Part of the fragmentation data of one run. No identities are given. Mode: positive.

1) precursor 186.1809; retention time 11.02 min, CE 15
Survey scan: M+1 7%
strong (>30%): 129.064 186.180
medium (5-30%): 100.951 116.098 117.051 129.058 147.111 168.078

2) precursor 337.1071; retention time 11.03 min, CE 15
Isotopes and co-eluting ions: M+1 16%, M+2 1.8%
strong (>30%): 337.106
medium (5-30%): 91.048 172.805
weak (<5%): 67.053 82.949 82.965 94.950 107.078 109.851 117.879 123.906 133.024 169.096 175.071 179.100 179.824 191.968 206.203 214.821 227.080 227.285 229.072 242.117 242.241 250.240 264.114 271.008 272.111 281.266 281.773 295.138 298.110 299.143 304.185 315.365 323.752

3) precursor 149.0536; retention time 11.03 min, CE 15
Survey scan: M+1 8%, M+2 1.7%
strong (>30%): 77.031 105.023 105.027 132.076 136.868 146.882 149.055
medium (5-30%): 100.952 107.054

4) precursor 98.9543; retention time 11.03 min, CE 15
strong (>30%): 89.504

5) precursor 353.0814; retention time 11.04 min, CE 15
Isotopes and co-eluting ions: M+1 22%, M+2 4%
strong (>30%): 77.029 84.952 101.034 122.967 137.874 153.814 171.115 197.041 211.140 221.121 236.162 237.009 251.072 255.871 266.019 285.183 299.225 308.060 325.212 326.055
medium (5-30%): 83.079 142.081 163.105 179.012 180.892 223.879 240.835 269.011 269.115 314.334

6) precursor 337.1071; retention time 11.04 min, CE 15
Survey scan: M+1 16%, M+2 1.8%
strong (>30%): 337.108
medium (5-30%): 156.885 183.887 196.897 203.797 278.189
weak (<5%): 71.043 95.079 138.962 168.867 186.098 189.209 206.101 208.020 242.124 255.064 256.789 279.164 281.116 281.175 282.998 286.105 294.172 303.207 319.196 320.298 321.146 334.663

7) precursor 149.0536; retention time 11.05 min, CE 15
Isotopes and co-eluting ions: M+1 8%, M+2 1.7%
strong (>30%): 77.029 105.023 131.026 149.055
medium (5-30%): 105.027 120.095

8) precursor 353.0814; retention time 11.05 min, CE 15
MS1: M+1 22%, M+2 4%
strong (>30%): 75.020 123.075 255.169 255.872 296.258 325.209
medium (5-30%): 91.048 135.023 137.033 142.081 161.991 161.996 166.867 170.083 179.030 189.068 193.129 211.140 239.136 252.871 254.869 255.929 271.093 306.757 311.129

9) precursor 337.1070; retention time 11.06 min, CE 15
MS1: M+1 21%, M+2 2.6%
strong (>30%): 337.108
medium (5-30%): 86.997 91.101 99.073 121.059 138.849 139.880 140.873 164.871 165.843 166.991 176.801 178.061 179.199 186.802 192.117 192.237 201.040 204.067 204.998 217.134 225.825 242.087 253.104 266.299 269.793 273.277 280.311 282.074 298.113 303.308 305.012 311.119 319.373
weak (<5%): 238.091 289.237

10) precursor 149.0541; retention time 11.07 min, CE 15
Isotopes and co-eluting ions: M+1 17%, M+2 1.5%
strong (>30%): 77.094 105.027 112.081 149.052

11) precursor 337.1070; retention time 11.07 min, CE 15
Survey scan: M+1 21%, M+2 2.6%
strong (>30%): 337.103 337.111
medium (5-30%): 83.077 107.079 122.980 130.951 136.891 149.089 156.974 159.875 169.079 170.057 179.008 195.084 195.167 230.025 237.185 256.812 265.171 270.095 277.103 321.011
weak (<5%): 138.060

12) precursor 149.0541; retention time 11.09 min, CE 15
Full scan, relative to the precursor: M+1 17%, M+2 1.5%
strong (>30%): 119.109 131.056 149.052
medium (5-30%): 91.049

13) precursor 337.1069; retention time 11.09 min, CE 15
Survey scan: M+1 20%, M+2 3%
strong (>30%): 90.120 105.062 142.002 181.057 280.688 320.269 337.107
medium (5-30%): 60.064 72.923 80.010 105.032 106.050 127.958 131.120 131.829 162.083 180.971 208.918 211.054 212.199 220.916 226.133 233.042 235.746 239.807 240.885 243.139 256.082 258.805 288.857 291.249 296.068 297.068 314.004 321.347 323.284

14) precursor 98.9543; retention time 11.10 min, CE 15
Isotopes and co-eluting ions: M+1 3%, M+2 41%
strong (>30%): 58.890

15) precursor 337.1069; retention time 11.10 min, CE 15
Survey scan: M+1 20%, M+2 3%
strong (>30%): 117.060 121.089 125.086 238.124 239.032 240.884 247.107 251.072 252.102 321.275 337.106
medium (5-30%): 125.110 184.861 199.111 202.868 278.161 279.115

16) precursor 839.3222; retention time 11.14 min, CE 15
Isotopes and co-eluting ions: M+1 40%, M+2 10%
strong (>30%): 839.323
weak (<5%): 146.858 152.112 182.834 233.050 236.261 236.281 286.355 296.744 328.003 351.976 353.306 366.055 367.224 418.994 460.452 515.884 516.108 517.434 546.463 548.424 577.303 589.581 593.075 614.323 620.445 628.549 644.622 659.437 667.229 678.475 716.140 759.225 768.300 785.706 826.507

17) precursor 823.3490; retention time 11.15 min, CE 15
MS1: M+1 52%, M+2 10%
strong (>30%): 823.348
medium (5-30%): 751.323 752.322
weak (<5%): 83.967 113.053 114.057 146.018 407.355 409.695 450.299 504.016 521.231 522.236 554.144 568.733 570.651 594.478 621.500 639.261 674.964 679.294 711.310 732.345 744.235 753.138 753.316 753.337 754.334 771.019 785.957

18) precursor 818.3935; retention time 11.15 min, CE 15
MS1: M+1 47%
strong (>30%): 113.054 114.057 135.074 145.059 148.894 173.088 173.093 291.126 305.155 452.357 633.600 671.294 671.313 672.305 729.339 783.348 785.360 818.399
medium (5-30%): 55.011 174.095 191.103 213.127 231.134 249.929 250.153 293.130 403.184 414.715 422.190 444.219 558.655 648.423 692.432 703.694 780.011 785.339

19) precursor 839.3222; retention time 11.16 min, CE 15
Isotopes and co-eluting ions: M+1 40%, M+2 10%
strong (>30%): 839.324
weak (<5%): 270.036 488.886 524.339 683.377 692.981 693.148 705.348 710.903 732.615 739.876 788.492 806.007 827.136

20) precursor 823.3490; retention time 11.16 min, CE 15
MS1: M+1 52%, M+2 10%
strong (>30%): 823.349
medium (5-30%): 751.324
weak (<5%): 66.065 101.019 113.054 604.843 633.607 639.257 666.998 672.835 679.297 680.301 696.729 704.351 711.279 711.297 717.367 750.952 751.833 752.323 752.340 753.324 776.286 780.612 815.522

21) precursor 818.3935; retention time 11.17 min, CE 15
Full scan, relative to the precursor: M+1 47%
strong (>30%): 113.053 729.340
medium (5-30%): 114.057 133.062 142.066 161.089 171.077 173.091 174.046 174.092 184.066 193.112 291.124 293.819 305.159 306.164 341.252 421.194 468.933 482.250 497.234 541.223 555.271 571.269 657.337 671.807 672.288 730.347 777.630 779.457 783.256 784.355 784.375 785.331 818.382
weak (<5%): 535.245

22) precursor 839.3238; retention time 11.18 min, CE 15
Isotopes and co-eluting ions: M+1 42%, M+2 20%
strong (>30%): 839.323
weak (<5%): 118.914 229.989 234.101 246.902 274.933 343.133 350.763 355.371 357.949 368.929 388.907 399.212 448.181 458.482 486.413 513.937 518.061 521.264 555.272 564.085 582.745 612.440 632.893 644.593 661.758 666.086 667.796 694.520 694.842 721.743 736.277 764.686 767.302 825.796 831.135

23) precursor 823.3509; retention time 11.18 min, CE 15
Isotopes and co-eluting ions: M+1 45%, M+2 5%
strong (>30%): 823.348
medium (5-30%): 751.322 752.327
weak (<5%): 113.053 191.106 269.128 300.828 307.749 402.355 433.721 446.651 459.143 462.100 482.061 483.725 499.152 527.470 529.983 586.161 633.168 639.254 671.165 675.365 679.281 679.299 680.296 682.195 711.299 737.404 743.222 752.355 753.335 774.313 774.581 808.895 809.943

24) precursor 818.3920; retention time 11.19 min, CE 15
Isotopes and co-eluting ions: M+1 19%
strong (>30%): 113.054 481.240 729.334 783.350 818.396
medium (5-30%): 150.964 155.080 173.091 175.098 175.109 209.113 215.084 266.135 272.863 274.787 291.129 292.128 305.155 346.662 421.189 551.648 572.293 642.136 653.284 654.285 669.858 671.294 677.299 699.653 701.013 718.602 729.131 730.336 730.359 753.698 785.352

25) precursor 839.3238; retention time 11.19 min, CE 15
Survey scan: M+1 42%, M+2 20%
strong (>30%): 839.323
weak (<5%): 187.094 459.251 493.726 527.832 546.090 599.550 606.742 619.378 624.803 625.835 645.425 654.760 664.457 670.270 703.353 750.825 751.324 759.530 774.898 776.603 777.971 780.667 793.757 796.947 805.951 808.919

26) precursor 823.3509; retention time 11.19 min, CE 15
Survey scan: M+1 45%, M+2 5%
strong (>30%): 823.349
medium (5-30%): 679.300 751.310 751.333 752.323
weak (<5%): 105.112 173.090 191.100 407.659 424.939 510.383 530.995 548.537 572.565 591.367 592.478 621.384 623.268 624.316 644.925 646.037 647.593 653.472 666.270 680.300 690.899 711.288 711.300 712.944 713.752 744.976 748.840 784.079 801.873 803.665 807.035

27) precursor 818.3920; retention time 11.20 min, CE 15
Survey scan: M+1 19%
strong (>30%): 173.090 783.357 818.386
medium (5-30%): 75.036 101.019 113.054 135.076 141.046 159.080 192.106 246.123 249.139 274.894 281.105 284.960 287.110 291.128 292.127 315.105 349.168 403.180 479.193 559.960 655.294 677.519 699.594 725.371 729.345 729.357 730.342 731.810 778.953 784.352 812.130

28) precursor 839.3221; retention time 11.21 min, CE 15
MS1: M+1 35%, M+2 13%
strong (>30%): 839.321
weak (<5%): 149.045 149.896 227.088 278.907 350.390 356.875 362.055 419.102 427.131 428.831 430.976 441.466 452.804 482.547 487.694 504.876 513.959 575.571 592.846 608.804 615.217 658.971 672.382 676.311 692.267 716.807 717.090 736.595 752.340 756.749 759.026 778.668 782.170 786.729 806.162

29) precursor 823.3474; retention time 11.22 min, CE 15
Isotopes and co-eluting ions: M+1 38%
strong (>30%): 823.348
medium (5-30%): 679.300 751.326 752.311
weak (<5%): 113.052 114.056 138.993 253.070 343.128 394.865 479.136 483.846 522.228 580.258 581.708 589.854 601.649 613.167 615.333 638.508 669.506 680.301 681.327 691.411 692.896 711.289 726.716 742.219 752.335 753.317 772.693 782.383 784.171 789.345 795.140 797.157

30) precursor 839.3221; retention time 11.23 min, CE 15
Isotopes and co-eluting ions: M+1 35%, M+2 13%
strong (>30%): 839.321
weak (<5%): 175.144 232.175 265.908 319.867 348.906 382.793 395.303 411.721 433.244 447.723 493.007 494.235 526.472 534.390 548.302 611.291 622.986 633.148 653.572 679.293 686.592 690.028 695.024 713.329 729.592 758.711 768.298 774.019 784.609 785.086 809.765 814.067 821.751 825.675 836.187

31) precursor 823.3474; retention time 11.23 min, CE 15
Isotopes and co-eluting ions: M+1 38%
strong (>30%): 823.344
medium (5-30%): 495.435 679.295 751.318 752.319
weak (<5%): 113.051 305.154 306.164 392.815 495.244 525.294 534.289 538.250 560.973 587.509 593.258 596.903 604.820 609.246 618.503 626.646 629.448 633.036 661.973 677.294 680.283 681.236 709.042 726.913 727.167 747.588 753.326 785.294 800.320 808.435 818.446

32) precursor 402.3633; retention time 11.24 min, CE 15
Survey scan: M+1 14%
strong (>30%): 283.262
medium (5-30%): 284.265 402.362
weak (<5%): 285.267

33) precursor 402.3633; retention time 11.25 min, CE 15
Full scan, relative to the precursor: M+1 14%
strong (>30%): 283.262
medium (5-30%): 284.265 402.366
weak (<5%): 217.021 284.922

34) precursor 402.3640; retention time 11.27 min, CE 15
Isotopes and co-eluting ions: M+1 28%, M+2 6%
strong (>30%): 283.263
medium (5-30%): 284.263 284.270 402.365
weak (<5%): 250.813 284.710 361.095

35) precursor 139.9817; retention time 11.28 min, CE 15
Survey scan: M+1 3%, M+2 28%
strong (>30%): 100.954

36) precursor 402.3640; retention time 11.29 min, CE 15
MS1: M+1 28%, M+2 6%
strong (>30%): 283.263
medium (5-30%): 284.267 285.272 402.361
weak (<5%): 123.039 162.139 185.126 284.258 359.227 362.071

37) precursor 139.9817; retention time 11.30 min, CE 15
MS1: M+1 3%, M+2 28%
strong (>30%): 98.955

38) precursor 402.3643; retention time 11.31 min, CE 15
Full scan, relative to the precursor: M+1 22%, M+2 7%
strong (>30%): 283.263
medium (5-30%): 77.033 272.784 284.261 284.270 285.275
weak (<5%): 116.084 120.141 136.023 145.096 148.860 152.875 158.988 212.054 216.801 238.118 242.042 253.105 276.787 283.140 304.988 316.009 343.827 344.078 361.188 383.829 392.287 402.365

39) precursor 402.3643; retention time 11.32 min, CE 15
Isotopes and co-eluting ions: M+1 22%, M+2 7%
strong (>30%): 283.263
medium (5-30%): 81.062 160.104 196.072 284.270 315.260 326.315 351.824 365.151 402.360
weak (<5%): 71.044 76.999 168.861 187.810 188.955 191.141 220.080 226.946 279.222 280.787 285.271 288.241 298.111 320.918 323.401 324.233 337.152 363.313 386.293 396.770

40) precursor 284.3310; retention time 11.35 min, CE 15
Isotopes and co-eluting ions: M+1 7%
strong (>30%): 284.331
medium (5-30%): 71.079 72.930 129.058 134.986 139.047 149.126 151.049 153.059 157.085 173.857 184.031 203.119 210.046 213.031 213.036 213.216 222.125 241.030 241.059 241.068 243.139 245.139 251.273 252.053 257.058 266.812 267.100
weak (<5%): 55.048 157.863 185.087 204.967 243.060 265.199 268.702 280.160

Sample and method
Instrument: Waters SYNAPT G2-S
